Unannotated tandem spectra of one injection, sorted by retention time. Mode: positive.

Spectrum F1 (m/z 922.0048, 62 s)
922.0093 : 100; 791.3229 : 2

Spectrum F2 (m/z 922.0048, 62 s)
922.0056 : 100; 789.9849 : 10; 545.9631 : 4; 675.0499 : 2

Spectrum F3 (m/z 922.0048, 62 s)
922.0135 : 100; 789.9803 : 70; 321.9232 : 44; 792.0098 : 41; 250.9108 : 30; 565.9674 : 23; 351.9331 : 21; 790.9860 : 19; 655.9710 : 18; 374.8550 : 18; 567.3281 : 14; 340.3414 : 11; 167.9361 : 8; 431.9492 : 6; 229.9236 : 6; 546.2961 : 5

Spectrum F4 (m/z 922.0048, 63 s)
922.0065 : 100; 789.9938 : 14; 175.9874 : 9; 678.9755 : 5; 898.3323 : 2

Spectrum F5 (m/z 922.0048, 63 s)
922.0015 : 100; 789.9848 : 71; 677.9775 : 64; 341.9300 : 48; 433.9449 : 32; 678.9894 : 32; 229.9223 : 24; 320.9129 : 19; 567.9435 : 18; 259.9353 : 14; 320.2449 : 9; 413.9404 : 8; 810.0212 : 7; 545.9631 : 6; 412.9468 : 2; 790.1210 : 2

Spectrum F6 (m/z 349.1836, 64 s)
349.1808 : 100; 287.1587 : 24; 302.8474 : 16; 159.1151 : 11; 151.0758 : 10; 217.1217 : 9; 271.1639 : 9; 195.0950 : 7

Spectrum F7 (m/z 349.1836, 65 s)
349.1822 : 100; 100.9895 : 37; 186.1345 : 22; 175.1085 : 20; 142.1150 : 15; 67.0167 : 10; 167.1085 : 8; 330.8183 : 8; 214.9173 : 8; 269.1881 : 7; 179.0660 : 6

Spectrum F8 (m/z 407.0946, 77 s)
407.0935 : 100; 347.8707 : 17; 103.0386 : 14; 373.8358 : 10; 363.8583 : 7; 349.1803 : 5

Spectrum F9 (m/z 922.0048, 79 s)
922.0016 : 100; 676.2170 : 17; 787.3690 : 5; 586.1298 : 4; 657.9576 : 2; 676.2852 : 1

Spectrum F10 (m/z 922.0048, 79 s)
922.0062 : 100; 677.9709 : 95; 229.9235 : 32; 789.9846 : 31; 807.9954 : 29; 791.0352 : 28; 679.9781 : 26; 321.9266 : 25; 215.9672 : 20; 362.9242 : 16; 678.9725 : 12; 453.9396 : 8; 565.9632 : 8; 790.9847 : 6; 543.9758 : 6; 132.0828 : 4

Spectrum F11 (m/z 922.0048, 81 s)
922.0052 : 100; 858.6117 : 11; 789.9940 : 7; 543.9678 : 4

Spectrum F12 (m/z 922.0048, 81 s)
922.0082 : 100; 565.9560 : 40; 82.9693 : 33; 789.9854 : 28; 677.9733 : 27; 299.9180 : 20; 298.1025 : 12; 564.9611 : 11; 678.0484 : 7; 321.9359 : 4; 433.9405 : 3

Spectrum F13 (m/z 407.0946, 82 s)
407.0926 : 100; 254.8506 : 16; 89.0593 : 13; 341.2809 : 6; 328.1564 : 4

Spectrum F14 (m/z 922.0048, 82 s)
922.0090 : 100; 164.9562 : 22; 509.2835 : 19

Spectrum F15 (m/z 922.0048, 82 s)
922.0020 : 100; 789.9831 : 14; 655.0800 : 6; 677.9762 : 4; 347.9806 : 2

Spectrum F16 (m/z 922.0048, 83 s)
922.0059 : 100; 180.5768 : 11

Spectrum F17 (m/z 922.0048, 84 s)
922.0085 : 100; 236.9584 : 6; 778.9374 : 5

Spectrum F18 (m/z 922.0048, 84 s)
922.0139 : 100; 789.9866 : 55; 790.9966 : 46; 229.9186 : 36; 677.9730 : 34; 166.0299 : 33; 453.9454 : 26; 565.9556 : 23; 618.6483 : 22; 137.0204 : 17; 566.9639 : 12; 544.9874 : 11; 299.9355 : 9; 791.1665 : 8; 916.3804 : 4; 750.3798 : 4

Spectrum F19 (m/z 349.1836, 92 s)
349.1833 : 100; 71.0489 : 28; 90.9743 : 24; 315.1981 : 24; 89.0576 : 21; 162.9215 : 19; 285.2100 : 15; 289.1757 : 15; 332.8693 : 14; 235.0639 : 12; 214.9220 : 10; 187.1495 : 3; 305.1880 : 2

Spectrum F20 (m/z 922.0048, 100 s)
922.0093 : 100; 370.9738 : 14; 559.0060 : 6; 862.5582 : 5

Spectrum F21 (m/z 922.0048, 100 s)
922.0035 : 100; 545.9521 : 38; 789.9830 : 31; 565.9619 : 22; 451.9439 : 22; 678.9774 : 18; 339.9355 : 18; 677.9768 : 17; 229.9236 : 14; 635.0570 : 12; 657.9843 : 3

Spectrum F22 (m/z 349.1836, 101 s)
349.1839 : 100; 267.1779 : 8; 333.2119 : 5; 198.0976 : 5; 193.1199 : 4; 332.2216 : 1; 292.8511 : 1

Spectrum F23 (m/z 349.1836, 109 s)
349.1820 : 100; 330.9198 : 23; 142.1607 : 17; 261.1081 : 16; 306.1982 : 14; 313.1371 : 12; 313.1777 : 10; 278.8340 : 6; 257.1784 : 5; 159.1159 : 5; 283.9344 : 4; 195.1145 : 3; 197.1292 : 2; 333.1991 : 1

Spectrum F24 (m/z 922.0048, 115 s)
922.0063 : 100; 227.9268 : 13

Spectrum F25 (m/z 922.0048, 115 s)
922.0104 : 100; 677.9691 : 69; 155.9804 : 27; 411.9320 : 26; 258.9601 : 25; 342.9178 : 24; 789.9908 : 21; 321.9229 : 20; 478.9846 : 17; 454.9325 : 17; 790.9891 : 17; 453.9470 : 14; 657.9665 : 9; 227.9255 : 8; 678.9809 : 5; 565.9714 : 5; 566.9805 : 4; 769.9915 : 4; 791.9976 : 2

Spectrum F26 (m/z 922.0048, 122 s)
922.0121 : 100; 789.9852 : 11; 818.6328 : 8; 210.9169 : 8; 678.9809 : 7

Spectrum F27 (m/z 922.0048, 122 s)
922.0073 : 100; 319.9380 : 27; 565.9627 : 21; 770.9080 : 20; 789.9843 : 20; 686.2711 : 19; 64.9790 : 18; 441.9983 : 18; 320.9217 : 15; 257.1192 : 12; 657.9791 : 8; 791.6260 : 7; 257.1693 : 7; 656.7316 : 3

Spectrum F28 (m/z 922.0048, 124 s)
922.0135 : 100; 93.0123 : 82; 789.9973 : 59; 566.9470 : 43; 657.9669 : 37; 565.9561 : 27; 789.9433 : 20; 322.9277 : 20; 545.9515 : 18; 431.9581 : 17; 677.9606 : 17; 321.9276 : 16; 807.9917 : 13; 903.9995 : 12; 308.9625 : 10; 319.9324 : 10; 320.9157 : 8; 93.0338 : 7; 594.9989 : 3

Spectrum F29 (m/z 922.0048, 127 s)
922.0063 : 100; 922.2070 : 3; 922.0803 : 1; 922.1646 : 1

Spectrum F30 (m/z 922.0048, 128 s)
922.0079 : 100; 860.8165 : 16; 789.8773 : 14; 790.0040 : 13; 677.9671 : 7; 816.1262 : 5; 424.7286 : 3

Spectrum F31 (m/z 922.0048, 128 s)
922.0041 : 100; 789.9850 : 96; 678.9694 : 27; 65.0187 : 25; 453.9468 : 23; 677.9944 : 23; 432.9952 : 22; 441.9882 : 22; 583.9713 : 22; 173.9881 : 19; 379.1181 : 19; 790.9922 : 17; 187.9401 : 16; 135.9770 : 15; 474.9389 : 14; 679.9829 : 13; 675.9865 : 13; 342.9108 : 11; 565.9550 : 10; 339.9377 : 4; 792.0856 : 4; 885.2031 : 4

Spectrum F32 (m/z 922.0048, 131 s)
922.0040 : 100; 291.9364 : 29; 757.6874 : 3

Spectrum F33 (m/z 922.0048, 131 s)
922.0095 : 100; 789.9892 : 52; 451.9517 : 45; 245.9323 : 36; 637.9583 : 32; 288.9688 : 31; 250.9142 : 22; 677.9708 : 22; 790.9995 : 20; 403.9413 : 20; 321.9289 : 19; 341.9269 : 17; 545.9478 : 13; 454.9310 : 12; 241.9419 : 5; 472.9497 : 3

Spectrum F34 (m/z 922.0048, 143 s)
922.0087 : 100; 463.1938 : 22

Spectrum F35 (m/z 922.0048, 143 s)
922.0066 : 100; 789.9745 : 8; 342.9156 : 6; 790.3359 : 3

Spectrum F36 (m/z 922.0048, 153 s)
922.0103 : 100; 886.7955 : 4

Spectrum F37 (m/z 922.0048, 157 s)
922.0074 : 100; 216.9547 : 5

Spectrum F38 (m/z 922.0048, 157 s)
922.0071 : 100; 68.9689 : 31; 433.9408 : 20

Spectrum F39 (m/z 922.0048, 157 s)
922.0068 : 100; 175.9844 : 19; 789.9902 : 18; 678.9889 : 18; 229.9209 : 17; 545.9481 : 11; 546.9626 : 10; 328.9688 : 8; 319.9308 : 5; 677.9760 : 5; 567.9490 : 4; 493.9589 : 4; 790.9983 : 3; 790.6388 : 3; 791.9894 : 1

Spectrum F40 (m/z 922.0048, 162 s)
922.0096 : 100; 156.1883 : 8

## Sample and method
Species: Tolypocladium inflatum
Instrument: 6545 Q-TOF LC/MS
Preparation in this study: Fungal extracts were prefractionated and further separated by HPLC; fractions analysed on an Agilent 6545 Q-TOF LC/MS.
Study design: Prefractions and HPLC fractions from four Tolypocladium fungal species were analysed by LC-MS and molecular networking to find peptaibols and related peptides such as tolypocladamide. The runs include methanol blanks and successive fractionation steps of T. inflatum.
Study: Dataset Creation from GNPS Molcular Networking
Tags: fungi, peptaibols, peptaibiotics, tolypocladamide
Accession: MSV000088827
